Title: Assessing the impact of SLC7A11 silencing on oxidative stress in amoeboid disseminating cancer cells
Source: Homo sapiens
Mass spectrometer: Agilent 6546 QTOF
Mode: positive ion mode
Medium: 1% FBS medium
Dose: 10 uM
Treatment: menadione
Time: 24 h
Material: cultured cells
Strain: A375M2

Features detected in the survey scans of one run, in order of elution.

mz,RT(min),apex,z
768.531,8.04,1.7e4,1
477.098,8.04,1.6e4,-
224.087,8.04,1.5e4,-
385.242,8.04,1.3e4,-
353.215,8.04,1.2e4,-
320.119,8.04,1.1e4,-
631.078,8.04,8.8e3,1
495.325,8.04,8.1e3,-
696.281,8.04,7.0e3,-
112.036,8.04,6.6e3,-
690.191,8.06,3.1e4,-
631.069,8.06,1.5e4,1
653.058,8.06,1.1e4,-
1085.187,8.06,9.1e3,-
669.024,8.06,9.1e3,-
909.220,8.06,8.5e3,1
649.041,8.06,7.9e3,-
209.126,8.06,7.4e3,-
1255.131,8.06,5.6e3,-
383.189,8.07,3.5e4,-
905.210,8.07,1.3e4,-
510.171,8.07,1.1e4,-
276.129,8.07,7.0e3,-
213.534,8.07,6.8e3,-
114.000,8.09,9.5e3,-
126.061,8.09,7.8e3,-
434.075,8.09,6.1e3,-
437.137,8.11,3.0e4,-
269.054,8.11,2.9e4,1
313.082,8.11,2.3e4,-
259.036,8.11,9.2e3,-
296.129,8.11,7.9e3,-
1308.881,8.11,7.4e3,2
145.059,8.11,7.2e3,-
128.077,8.11,7.1e3,-
1602.435,8.11,6.8e3,-
112.020,8.11,6.5e3,-
1385.890,8.11,6.4e3,-
398.096,8.11,5.7e3,-
485.355,8.12,3.0e4,1
